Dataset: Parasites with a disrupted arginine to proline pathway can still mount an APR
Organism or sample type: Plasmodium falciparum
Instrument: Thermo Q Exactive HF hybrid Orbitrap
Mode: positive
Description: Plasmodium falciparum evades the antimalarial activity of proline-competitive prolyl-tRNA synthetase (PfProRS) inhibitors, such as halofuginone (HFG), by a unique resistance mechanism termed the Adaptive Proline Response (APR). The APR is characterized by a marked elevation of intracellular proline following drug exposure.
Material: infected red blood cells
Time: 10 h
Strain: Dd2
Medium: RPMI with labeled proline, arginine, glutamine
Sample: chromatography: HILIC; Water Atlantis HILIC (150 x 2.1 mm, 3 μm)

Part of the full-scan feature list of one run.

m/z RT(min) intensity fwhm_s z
141.000 11.67 1.1e6 4 -
158.027 11.67 3.5e6 2 -
72.081 11.68 7.3e5 8 -
179.630 11.68 5.6e5 1 -
146.168 11.68 4.7e5 5 -
84.960 11.68 7.0e5 18 -
129.139 11.69 3.6e6 2 -
158.027 11.69 2.6e6 2 -
187.225 11.69 1.6e6 4 -
118.086 11.69 1.3e6 4 -
112.112 11.69 1.1e6 4 -
141.000 11.69 1.0e6 2 -
130.159 11.69 8.2e5 4 -
171.149 11.69 4.1e5 14 -
179.630 11.69 4.0e5 3 -
158.027 11.70 2.7e6 1 -
216.085 11.70 1.7e6 7 -
147.162 11.71 7.3e5 2 -
343.706 11.72 4.2e5 5 -
196.170 11.73 4.2e6 8 1
206.055 11.73 8.8e5 11 -
141.000 11.73 8.8e5 2 -
167.013 11.73 6.5e5 3 -
199.189 11.74 7.7e5 3 -
118.065 11.74 7.6e5 1 1
167.013 11.74 6.5e5 1 -
100.076 11.75 3.7e6 3 -
124.087 11.75 5.4e5 3 -
118.086 11.77 1.3e6 2 -
185.128 11.77 9.0e5 2 -
163.133 11.77 6.2e5 7 -
118.066 11.77 7.5e5 1 -
214.094 11.77 5.4e5 3 -
125.986 11.78 1.7e6 2 -
118.086 11.78 1.3e6 2 -
172.133 11.78 9.3e5 9 -
199.189 11.78 7.3e5 3 1
158.027 11.79 2.9e6 3 -
141.000 11.79 9.5e5 2 -
185.077 11.79 9.3e5 2 -
197.173 11.79 5.4e5 2 -
187.225 11.79 1.3e6 1 -
118.066 11.80 6.4e5 2 -
158.027 11.80 2.5e6 2 -
187.225 11.81 1.7e6 1 -
118.065 11.81 8.6e5 6 -
167.013 11.81 6.7e5 4 -
118.086 11.81 1.3e6 6 -
147.162 11.81 7.0e5 3 -
179.128 11.81 5.3e5 5 -
185.630 11.81 5.9e5 2 -
112.112 11.82 9.3e5 8 -
130.159 11.82 8.4e5 3 -
141.000 11.83 9.5e5 1 -
369.249 11.84 1.6e6 6 1
194.154 11.84 4.3e5 7 -
185.128 11.84 3.8e6 6 -
185.077 11.84 8.2e5 6 -
199.189 11.84 7.8e5 3 1
167.013 11.84 6.0e5 4 -
158.027 11.85 3.4e6 3 -
141.000 11.85 1.2e6 2 -
72.081 11.85 6.4e5 8 -
158.027 11.87 3.2e6 2 -
216.085 11.87 2.0e6 7 -
130.159 11.88 8.0e5 6 -
118.086 11.88 1.3e6 3 -
74.096 11.88 1.3e6 15 -
172.133 11.88 8.9e5 5 -
167.013 11.88 7.8e5 2 -
147.162 11.88 7.7e5 4 -
163.133 11.88 7.3e5 6 -
124.087 11.88 6.1e5 4 -
102.128 11.88 4.2e5 12 -
141.000 11.89 9.8e5 1 -
100.076 11.90 3.7e6 6 -
158.027 11.90 3.1e6 1 -
84.960 11.90 6.2e5 2 -
147.162 11.90 5.4e5 1 -
196.170 11.91 4.2e6 7 -
129.139 11.91 2.8e6 1 -
125.986 11.91 1.8e6 5 -
172.133 11.91 9.0e5 6 -
147.162 11.92 6.5e5 4 -
163.133 11.92 6.4e5 3 -
141.000 11.93 1.2e6 2 -
158.027 11.93 3.5e6 2 -
84.960 11.94 6.6e5 3 -
167.013 11.94 5.7e5 4 -
118.086 11.95 1.3e6 2 -
147.162 11.95 6.3e5 2 -
100.076 11.95 3.7e6 2 -
125.986 11.95 1.6e6 2 -
187.225 11.95 1.6e6 2 -
473.119 11.95 6.9e5 7 -
197.173 11.96 4.6e5 2 -
158.027 11.96 3.2e6 2 -
216.085 11.96 1.9e6 2 -
141.000 11.96 1.0e6 2 -
187.225 11.98 1.6e6 1 -
141.000 11.99 9.3e5 2 -
194.154 11.99 4.1e5 7 -
129.139 11.99 2.8e6 2 -
187.225 11.99 1.6e6 3 -
125.986 11.99 1.6e6 2 -
130.159 11.99 8.1e5 2 -
147.162 11.99 6.2e5 3 -
118.065 12.00 7.3e5 1 -
163.133 12.00 6.6e5 4 -
167.013 12.00 6.5e5 3 -
124.087 12.00 4.7e5 3 -
129.139 12.01 2.5e6 1 -
72.081 12.01 5.2e5 1 -
84.960 12.01 6.2e5 2 -
118.086 12.02 1.3e6 2 -
167.013 12.02 6.6e5 2 -
100.076 12.03 3.6e6 3 -
158.027 12.03 2.8e6 2 -
141.000 12.03 1.0e6 2 -
130.159 12.04 8.4e5 4 -
124.087 12.04 5.9e5 2 -
194.154 12.04 4.4e5 4 -
129.139 12.04 2.7e6 2 -
118.065 12.04 8.0e5 5 -
125.986 12.05 1.6e6 2 -
84.960 12.05 6.1e5 4 -
147.162 12.05 5.6e5 3 -
129.139 12.07 2.8e6 2 -
112.112 12.07 8.3e5 6 -
118.086 12.07 1.3e6 3 -
147.162 12.08 5.6e5 2 -
100.076 12.08 3.7e6 3 -
163.133 12.08 6.3e5 6 -
167.013 12.08 6.3e5 3 -
158.027 12.09 3.2e6 3 -
129.139 12.09 2.6e6 2 -
118.086 12.09 1.2e6 3 -
72.081 12.09 5.9e5 5 -
216.085 12.09 1.9e6 5 -
141.000 12.09 1.1e6 3 -
199.189 12.09 7.6e5 4 -
130.159 12.10 8.2e5 3 -
216.085 12.11 1.8e6 1 -
74.096 12.11 1.2e6 2 -
147.162 12.11 5.8e5 2 -
100.076 12.12 3.7e6 2 -
100.076 12.13 3.4e6 2 -
167.013 12.13 6.6e5 4 -
163.133 12.13 6.2e5 3 -
72.081 12.13 5.0e5 2 -
187.225 12.15 1.4e6 1 -
118.065 12.15 8.0e5 3 -
197.173 12.15 5.1e5 1 1
216.085 12.16 1.8e6 2 -
129.139 12.16 2.3e6 1 -
187.225 12.16 1.5e6 2 -
118.086 12.16 1.3e6 5 -
74.096 12.16 1.1e6 3 -
199.189 12.16 7.7e5 3 -
147.162 12.16 5.6e5 4 -
100.076 12.16 3.4e6 2 -
163.133 12.16 6.6e5 2 -
72.081 12.17 5.1e5 2 -
187.225 12.18 1.4e6 2 -
100.076 12.19 3.7e6 4 -
112.112 12.19 7.6e5 5 -
84.960 12.19 6.5e5 4 -
72.081 12.19 5.0e5 2 -
167.013 12.19 6.4e5 3 -
158.027 12.20 3.0e6 2 -
216.085 12.20 1.8e6 4 -
141.000 12.20 1.1e6 5 1
196.170 12.21 4.1e6 9 -
118.065 12.21 8.0e5 7 -
124.087 12.21 4.9e5 3 -
118.086 12.22 1.2e6 1 -
167.013 12.22 6.5e5 1 -
129.139 12.23 2.2e6 2 -
125.986 12.23 1.7e6 2 -
199.189 12.23 7.7e5 8 -
72.081 12.23 5.0e5 3 -
147.162 12.23 5.0e5 3 -
167.013 12.23 5.7e5 1 -
124.087 12.23 4.4e5 1 -
118.086 12.24 1.2e6 2 -
84.960 12.25 5.9e5 3 -
141.000 12.26 9.7e5 3 -
184.073 12.27 3.8e6 3 -
72.081 12.27 5.1e5 4 -
125.986 12.28 1.6e6 4 -
163.133 12.28 6.8e5 8 -
167.013 12.28 6.2e5 4 -
171.149 12.28 4.1e5 11 -
118.086 12.28 1.2e6 3 -
84.960 12.28 6.3e5 2 -
124.087 12.28 4.7e5 2 -
100.076 12.29 3.6e6 6 -
158.027 12.29 3.3e6 8 -
74.096 12.29 1.2e6 3 -
141.000 12.29 1.1e6 2 -
